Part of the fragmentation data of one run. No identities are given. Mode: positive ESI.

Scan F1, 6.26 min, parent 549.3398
MZ Abund
95.049 273
179.067 151
181.082 144
193.086 167
217.120 308
233.080 999
234.082 148
235.132 261
243.135 210
248.128 208
249.112 238
251.091 762
252.095 157
258.147 354
266.139 196
273.072 183
276.160 617
299.200 824
300.204 228
322.169 160
377.191 157
378.227 228
434.288 194
437.210 177
489.321 386
546.381 281
547.379 245
549.339 986

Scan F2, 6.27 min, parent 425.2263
MZ Abund
121.100 37
123.041 71
148.110 35
149.059 60
149.094 35
153.054 45
165.053 42
176.108 40
177.090 58
181.083 39
189.090 55
191.105 55
193.048 57
194.117 67
195.097 42
207.102 192
209.116 303
210.121 70
215.105 133
219.137 35
222.114 68
233.117 999
234.120 124
237.111 219
257.115 35
275.127 239
276.129 50
425.233 58

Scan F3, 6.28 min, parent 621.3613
MZ Abund
123.043 15
137.059 12
204.101 10
207.094 8
209.077 9
223.095 9
233.081 21
237.110 10
251.093 21
255.118 14
279.127 13
293.135 8
329.156 12
455.987 17
475.990 15
477.989 32
519.292 42
520.294 20
521.312 68
540.004 74
558.016 28
565.299 38
618.358 15
618.461 20
619.319 34
619.376 11
619.443 41
621.362 999

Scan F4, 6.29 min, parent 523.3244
MZ Abund
123.043 10
149.133 5
163.072 5
177.088 6
179.069 12
181.085 6
193.094 5
195.100 6
205.081 10
207.062 9
209.079 10
223.097 8
225.073 10
227.154 6
233.079 12
237.104 7
251.091 12
262.107 5
267.121 7
331.154 5
335.184 6
393.194 5
465.250 19
466.243 7
467.263 75
468.264 11
521.310 217
523.325 999

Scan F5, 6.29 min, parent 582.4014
MZ Abund
136.074 66
169.049 246
179.034 44
190.123 48
202.123 174
203.106 78
204.105 47
204.138 276
220.133 74
230.117 839
231.122 120
232.133 999
233.136 156
248.128 218
258.112 176
260.128 120
266.139 48
276.123 776
277.127 135
278.137 97
294.134 298
295.138 47
302.103 66
304.118 342
305.120 75
322.129 550
323.133 110
378.191 78

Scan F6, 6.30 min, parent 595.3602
MZ Abund
123.042 45
123.082 45
169.049 68
179.032 63
181.082 57
204.138 93
209.079 42
219.139 101
230.117 283
232.134 175
235.129 51
248.129 55
260.124 54
276.123 260
285.108 55
294.132 68
302.103 111
304.120 155
311.149 45
317.136 999
318.141 218
322.128 286
378.192 74
379.180 134
380.186 108
390.225 50
592.398 56
593.399 41

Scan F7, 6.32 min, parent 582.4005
MZ Abund
123.041 96
179.033 231
202.124 46
204.140 50
206.081 83
209.077 66
223.145 80
228.102 55
230.117 999
231.121 208
232.134 98
248.128 52
260.091 68
274.107 125
275.108 44
276.122 406
277.126 77
302.103 286
303.109 66
304.117 52
320.113 62
322.127 68
325.212 142
332.186 122
353.269 55
376.176 77
409.269 94
521.397 70

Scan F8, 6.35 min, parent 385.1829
MZ Abund
99.044 64
120.058 85
121.061 101
123.041 320
123.078 64
137.058 151
137.098 44
140.077 50
149.055 43
177.088 85
179.106 92
181.082 68
183.059 151
195.102 36
197.074 151
219.109 52
225.074 56
237.113 67
253.108 41
255.120 219
256.118 46
297.132 37
299.115 38
311.297 78
368.355 55
383.210 42
383.313 999
385.187 42

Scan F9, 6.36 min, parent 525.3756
MZ Abund
97.064 49
109.100 40
121.062 42
123.041 148
137.056 48
139.071 44
178.093 39
181.084 55
195.098 51
205.088 48
209.078 140
221.113 68
223.097 92
235.095 48
237.109 47
239.127 43
251.089 42
251.124 75
267.123 60
277.086 47
283.109 45
295.150 50
323.145 56
522.594 83
523.250 55
523.286 56
523.325 91
525.375 999

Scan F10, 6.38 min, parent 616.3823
MZ Abund
137.057 12
153.054 6
179.067 6
181.084 12
209.077 7
233.081 5
244.134 6
246.148 6
251.091 7
269.136 6
290.141 7
313.161 6
336.145 10
345.169 6
486.248 10
504.259 6
560.320 85
561.323 33
562.334 32
563.337 12
613.437 8
616.382 999

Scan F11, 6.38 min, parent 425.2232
MZ Abund
123.042 13
123.080 12
137.058 10
149.097 12
151.113 14
163.073 14
173.097 23
177.090 14
187.114 15
189.092 45
200.084 12
205.122 15
207.102 176
208.104 17
215.107 113
216.111 17
219.137 23
229.122 11
233.117 999
234.120 177
235.125 26
247.135 18
257.120 24
275.128 309
276.132 51

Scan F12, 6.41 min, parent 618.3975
MZ Abund
123.042 11
137.058 11
159.080 11
181.082 9
195.101 10
204.100 9
223.094 11
233.081 10
246.147 8
251.088 20
267.105 10
295.099 13
310.310 10
311.150 10
313.163 9
320.148 14
329.160 14
369.168 20
488.260 10
540.004 21
557.403 9
560.314 18
561.324 14
562.335 81
563.337 26
615.456 18
616.383 242
618.398 999

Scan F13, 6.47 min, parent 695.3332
MZ Abund
121.065 231
123.042 260
149.096 945
159.081 262
177.090 477
189.090 333
204.103 266
205.110 231
227.091 265
228.102 309
233.079 218
242.119 778
243.115 203
251.092 353
266.117 999
267.121 327
279.157 912
294.114 312
295.114 177
334.166 249
390.206 276
404.186 542
418.203 555
435.229 702
485.209 252
501.240 175
677.323 186
693.418 501

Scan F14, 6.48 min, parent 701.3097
MZ Abund
123.040 61
137.057 63
159.080 195
161.095 325
162.093 117
172.074 151
173.082 89
176.106 75
177.090 87
181.085 92
189.091 310
190.086 243
191.091 68
197.081 74
204.102 999
205.109 790
206.111 127
209.079 63
209.189 60
217.097 321
233.082 118
251.092 137
255.122 73
285.108 57
311.142 66
407.150 106
463.220 76
643.435 70

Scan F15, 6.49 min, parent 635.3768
MZ Abund
123.041 80
137.057 42
179.066 47
187.076 110
195.097 55
205.085 141
209.079 55
211.096 50
223.095 92
233.082 173
251.092 449
252.093 56
255.119 40
269.102 330
270.106 41
307.153 57
325.164 95
329.158 69
463.234 51
515.336 78
519.286 42
523.252 39
575.356 281
576.357 126
632.412 171
632.477 61
633.415 133
635.376 999

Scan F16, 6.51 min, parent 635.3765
MZ Abund
123.041 57
177.090 100
181.084 91
187.075 108
189.090 73
197.079 81
205.084 170
209.080 113
223.093 58
233.081 227
249.110 68
251.090 582
269.102 416
279.124 61
307.154 103
308.154 76
329.158 82
403.209 71
463.229 71
515.336 67
519.292 65
572.389 152
573.399 61
575.356 413
576.361 132
632.414 418
633.419 248
635.377 999

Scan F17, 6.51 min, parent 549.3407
MZ Abund
123.040 34
133.064 33
161.059 98
179.070 85
183.064 30
189.055 53
197.080 43
207.064 168
225.076 409
226.080 35
233.081 298
234.083 31
235.093 22
251.091 204
252.096 27
255.118 28
281.138 33
285.108 23
377.194 113
378.198 34
433.256 62
434.256 21
437.215 100
438.215 26
489.319 334
490.321 86
546.411 24
549.341 999

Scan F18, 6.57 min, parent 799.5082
MZ Abund
123.042 25
137.057 24
151.074 13
181.084 17
184.072 72
195.099 20
237.110 17
251.093 17
255.121 26
266.148 17
267.124 22
279.158 130
280.164 19
285.107 19
360.216 31
407.238 39
429.203 13
463.299 17
488.298 32
489.307 14
504.272 18
578.354 16
663.407 149
664.410 48
743.448 23
796.519 14
797.501 43
799.509 999

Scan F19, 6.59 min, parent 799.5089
MZ Abund
91.037 11
123.041 17
151.073 39
181.084 9
184.073 34
193.084 11
209.078 9
219.122 27
237.112 12
251.092 13
255.120 10
266.150 16
279.156 76
280.163 14
360.216 21
369.185 17
407.241 377
408.245 94
409.246 13
488.298 326
489.304 84
490.305 15
663.407 134
664.415 41
665.415 11
743.458 9
797.504 11
799.508 999

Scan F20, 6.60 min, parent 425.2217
MZ Abund
123.042 39
123.116 33
137.058 27
145.103 28
179.067 37
181.084 54
189.090 58
197.080 25
205.122 29
207.101 195
209.078 26
215.105 129
219.141 39
223.095 52
233.117 999
234.120 128
235.128 38
237.110 68
247.132 36
251.126 30
265.106 32
275.129 351
276.131 58
295.156 28
423.198 38
423.229 25
423.321 44
425.227 66

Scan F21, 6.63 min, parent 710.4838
MZ Abund
256.133 148
260.127 133
274.143 94
276.160 97
284.128 756
285.130 142
286.143 433
302.139 755
303.139 123
304.153 192
312.123 255
314.139 229
330.134 963
331.136 199
332.149 222
348.145 796
349.148 122
358.128 289
358.201 205
376.139 999
377.142 170
386.197 452
387.200 126
394.150 260
404.207 228
450.213 170
460.271 103
506.275 136

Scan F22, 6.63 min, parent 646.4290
MZ Abund
123.040 39
197.077 28
216.099 38
223.097 49
234.147 99
246.148 35
256.132 60
262.143 57
274.143 74
278.142 24
280.155 90
292.154 31
302.137 50
320.150 160
321.154 29
472.268 107
473.274 28
474.281 101
532.286 78
534.302 76
584.393 209
585.398 84
586.407 121
587.408 51
589.377 26
593.327 25
644.414 999
646.429 760

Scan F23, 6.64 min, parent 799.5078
MZ Abund
123.041 129
184.073 237
197.080 102
209.080 118
237.111 118
311.146 99
401.208 113
407.242 379
429.201 250
430.207 102
447.215 137
448.221 130
455.224 100
476.283 89
481.239 88
488.300 179
503.276 210
504.278 139
577.350 261
578.353 477
579.357 160
651.425 95
652.424 99
663.410 105
732.460 86
746.357 157
797.503 89
799.510 999

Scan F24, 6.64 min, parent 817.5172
MZ Abund
123.043 14
137.058 10
138.064 6
181.084 14
193.082 6
195.099 8
209.076 7
237.109 8
251.094 6
253.107 8
255.119 9
311.152 6
372.190 10
439.229 6
443.229 7
558.374 9
560.392 9
563.355 15
645.413 14
646.416 7
757.499 9
758.487 8
761.456 29
762.456 10
814.528 16
815.520 7
815.550 8
817.520 999

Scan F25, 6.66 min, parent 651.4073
MZ Abund
123.040 5
205.085 15
223.096 61
224.100 9
279.085 5
279.156 34
280.158 8
477.249 7
519.257 5
521.271 10
537.266 6
589.372 7
593.329 40
594.334 14
595.344 51
596.348 20
648.437 8
649.392 491
651.408 999

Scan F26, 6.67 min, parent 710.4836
MZ Abund
123.041 280
181.084 360
197.081 219
223.096 222
233.081 262
237.106 206
251.057 198
251.093 201
256.131 364
260.092 294
274.147 206
284.129 999
285.131 201
302.137 261
328.117 311
330.131 825
346.126 203
358.202 500
359.205 220
374.123 506
376.140 489
386.198 740
387.202 200
430.188 230
432.272 239
460.268 407
477.321 355
707.442 245

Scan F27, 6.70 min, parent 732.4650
MZ Abund
123.040 29
137.057 21
171.066 21
181.083 18
195.100 30
197.080 21
204.101 27
209.079 17
223.094 15
255.120 30
279.120 38
279.160 24
281.136 19
288.158 16
306.174 21
329.158 16
341.154 15
369.186 23
385.184 19
387.205 17
477.321 155
478.323 36
672.443 32
676.406 36
677.401 15
729.504 16
730.451 195
732.466 999

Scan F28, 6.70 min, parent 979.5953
MZ Abund
123.042 158
137.056 121
151.074 79
181.081 68
209.076 67
237.109 70
251.091 81
255.119 77
397.182 68
439.227 102
441.210 214
442.214 66
443.225 219
477.319 94
509.166 102
523.290 84
525.285 73
527.244 82
529.260 70
558.378 78
560.388 247
561.393 76
639.390 66
646.429 141
699.362 98
976.595 705
977.600 492
979.598 999

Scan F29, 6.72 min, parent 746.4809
MZ Abund
295.152 14
477.318 20
685.479 11
688.403 44
689.410 18
690.416 42
691.419 16
744.466 864
746.481 999

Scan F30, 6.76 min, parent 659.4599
MZ Abund
215.069 121
228.138 187
233.080 134
246.149 333
256.133 154
261.076 122
263.091 114
274.145 446
275.147 105
279.157 331
289.144 233
292.154 861
293.159 153
307.082 136
310.165 212
317.138 223
363.220 104
391.212 163
426.262 128
486.283 398
487.290 104
533.273 158
546.305 274
598.408 668
599.419 322
600.433 107
607.345 999
608.351 118

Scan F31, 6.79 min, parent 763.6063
MZ Abund
122.095 271
123.040 80
137.057 163
181.081 83
195.099 107
204.100 189
233.080 186
237.108 74
251.091 253
252.098 61
253.105 58
255.117 82
266.176 129
267.123 67
295.153 64
311.147 70
313.164 75
387.203 59
391.284 198
392.283 75
393.298 695
394.305 210
395.297 58
449.171 999
450.175 373
451.181 77
760.518 69
761.307 72

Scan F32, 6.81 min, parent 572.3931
MZ Abund
121.063 7
123.043 8
147.116 8
174.126 12
175.111 24
181.084 6
202.123 101
203.125 17
220.133 49
221.118 12
230.117 33
248.128 187
249.131 31
266.139 171
267.141 27
288.121 48
289.125 7
317.173 29
348.142 42
349.145 8
400.246 151
401.249 38
460.267 207
461.271 57
512.372 175
513.374 50
514.377 9
572.393 999

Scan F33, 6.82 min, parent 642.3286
MZ Abund
123.042 55
146.096 58
162.091 81
172.075 150
174.092 84
176.105 76
181.083 46
195.101 52
202.086 439
203.092 119
204.102 999
205.105 146
209.078 109
231.099 49
248.130 101
255.118 54
267.120 44
290.138 51
295.149 47
329.157 49
449.208 412
450.212 142
477.320 109
491.220 71
492.226 46
639.386 257
640.392 111
642.330 364

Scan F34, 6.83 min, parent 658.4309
MZ Abund
121.062 125
123.041 497
137.057 140
179.106 121
181.081 215
195.100 249
197.076 160
207.098 127
209.077 225
237.109 243
239.127 132
247.134 155
251.090 128
251.126 146
255.117 225
267.121 122
269.134 133
274.145 325
292.154 274
295.153 161
329.156 247
341.157 162
353.162 142
369.193 198
387.197 185
486.284 149
486.355 192
658.433 999

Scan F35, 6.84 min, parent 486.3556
MZ Abund
123.041 53
137.055 27
177.088 12
179.068 13
181.085 28
193.085 22
195.065 13
195.096 19
205.084 13
205.119 13
209.077 58
223.097 27
237.106 21
251.088 15
251.123 16
255.120 21
262.105 92
267.123 22
283.113 24
293.174 12
295.152 19
297.131 19
321.128 12
323.145 13
374.230 410
375.233 101
483.293 28
486.357 999

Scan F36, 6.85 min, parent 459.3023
MZ Abund
123.041 284
137.056 211
138.066 42
147.116 66
159.020 62
165.054 72
177.090 43
181.080 120
183.063 86
193.084 78
197.077 154
225.070 41
235.051 925
236.058 67
239.093 55
255.120 116
267.119 65
269.136 116
283.117 41
291.114 942
292.119 242
329.155 81
347.178 999
348.181 252
349.182 43
403.245 82
457.259 43
457.349 283

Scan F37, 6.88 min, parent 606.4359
MZ Abund
123.042 121
137.058 92
179.068 74
181.082 135
189.125 82
197.078 81
207.140 92
217.121 295
218.126 109
234.150 109
235.131 390
258.148 580
259.151 93
276.159 999
277.161 95
294.169 85
307.150 72
322.164 530
323.163 80
336.181 478
337.186 96
364.174 121
382.188 126
434.289 566
435.291 151
494.307 134
603.497 105
606.435 545

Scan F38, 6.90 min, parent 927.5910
MZ Abund
91.038 16
123.041 14
137.057 14
151.073 26
219.122 48
220.125 9
251.092 9
266.149 46
267.119 9
279.157 41
285.111 9
291.145 14
295.152 11
329.154 11
347.209 21
360.216 17
407.240 174
408.246 34
488.297 16
616.381 159
617.386 52
618.391 18
659.466 11
663.408 48
664.413 13
925.614 19
925.673 8
927.591 999

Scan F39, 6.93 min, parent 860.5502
MZ Abund
804.487 25
805.489 11
858.534 80
860.550 999

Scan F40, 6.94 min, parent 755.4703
MZ Abund
123.041 13
137.057 10
181.083 10
195.099 12
197.079 10
209.077 10
221.083 8
237.109 13
251.119 8
253.102 10
255.119 9
265.104 6
267.116 7
279.118 8
293.176 7
311.143 7
323.144 7
325.166 7
329.153 10
334.164 9
357.136 7
383.201 7
395.165 7
397.182 8
699.410 49
700.408 13
753.453 15
755.471 999

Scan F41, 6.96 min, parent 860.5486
MZ Abund
802.471 14
803.471 6
804.487 30
805.487 11
858.533 354
860.549 999

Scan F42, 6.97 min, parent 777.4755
MZ Abund
123.042 12
137.058 13
181.083 11
209.077 15
249.112 10
255.121 17
277.107 28
283.115 8
288.158 10
295.118 43
334.164 27
335.167 9
351.181 12
399.207 8
602.367 12
605.330 8
696.496 9
714.492 36
715.498 22
717.456 10
718.475 13
721.410 55
722.413 18
723.428 32
724.434 16
774.511 260
775.516 150
777.476 999

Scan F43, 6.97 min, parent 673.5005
MZ Abund
123.040 51
181.083 49
195.100 35
209.077 40
223.093 42
237.110 46
239.092 36
253.104 39
255.120 45
267.124 23
294.133 87
295.147 38
312.147 26
313.165 25
325.162 24
329.157 76
335.218 57
337.236 137
341.157 33
369.190 29
385.184 38
391.280 26
393.260 61
421.257 55
477.318 29
671.370 38
671.481 86
673.502 999

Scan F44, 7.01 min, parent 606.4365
MZ Abund
123.041 526
137.056 359
153.052 181
179.106 187
181.084 184
183.060 171
193.084 182
195.098 179
197.077 338
207.098 228
209.078 212
211.094 184
223.094 198
235.130 337
251.090 339
255.118 274
276.161 246
322.166 999
323.162 175
329.158 301
349.196 189
353.156 190
434.292 321
493.277 198
590.378 195
603.412 222
603.489 226
606.429 603

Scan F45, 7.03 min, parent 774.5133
MZ Abund
123.041 43
137.055 24
181.084 28
197.077 27
255.121 36
257.082 52
277.109 30
288.158 49
295.117 58
331.155 45
332.149 24
334.165 106
352.176 46
353.182 28
405.229 44
433.222 28
479.306 26
507.294 29
602.364 37
654.473 33
712.474 30
714.492 208
715.493 91
721.413 113
722.423 29
723.428 87
772.499 147
774.512 999

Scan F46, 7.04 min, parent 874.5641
MZ Abund
123.042 10
197.078 8
813.554 16
814.565 9
816.489 26
817.491 14
818.498 24
819.504 9
872.549 807
874.564 999

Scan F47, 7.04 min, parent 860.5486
MZ Abund
123.040 115
137.057 103
181.085 57
183.060 46
195.100 46
197.081 79
209.079 52
223.093 62
235.128 50
237.108 59
251.090 43
253.105 52
255.120 87
267.120 41
311.149 41
329.153 46
360.178 44
369.194 46
407.247 57
415.186 46
441.212 61
471.226 41
477.232 43
800.526 69
856.578 45
857.571 70
858.539 294
860.550 999

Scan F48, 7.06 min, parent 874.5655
MZ Abund
123.042 10
237.110 10
372.180 10
390.188 13
605.403 17
812.532 24
813.556 29
814.556 12
816.489 30
817.494 12
818.501 25
819.505 10
872.550 955
874.565 999

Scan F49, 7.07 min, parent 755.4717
MZ Abund
123.041 17
193.083 15
195.102 7
209.078 7
221.113 7
237.110 9
239.092 7
251.127 7
257.082 6
295.153 6
309.132 5
311.149 6
323.151 7
329.156 6
331.150 7
353.160 8
359.148 6
367.175 6
382.112 6
385.185 6
405.226 7
423.208 6
439.231 6
699.410 37
700.409 17
701.406 6
753.458 25
755.471 999

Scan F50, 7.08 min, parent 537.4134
MZ Abund
123.041 188
137.058 89
153.053 44
165.052 45
179.067 79
181.084 140
191.068 46
193.085 58
195.099 70
209.078 76
223.094 46
235.130 85
237.109 95
249.113 40
251.124 62
255.123 52
255.155 81
267.116 46
273.072 42
279.119 43
285.110 41
293.134 46
295.115 44
295.150 90
307.151 60
351.180 48
535.292 49
537.414 999

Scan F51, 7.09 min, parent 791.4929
MZ Abund
661.359 5
679.370 5
735.430 46
736.433 20
791.493 999

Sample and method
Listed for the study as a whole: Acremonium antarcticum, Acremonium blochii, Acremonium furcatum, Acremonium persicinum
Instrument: impact HD
Preparation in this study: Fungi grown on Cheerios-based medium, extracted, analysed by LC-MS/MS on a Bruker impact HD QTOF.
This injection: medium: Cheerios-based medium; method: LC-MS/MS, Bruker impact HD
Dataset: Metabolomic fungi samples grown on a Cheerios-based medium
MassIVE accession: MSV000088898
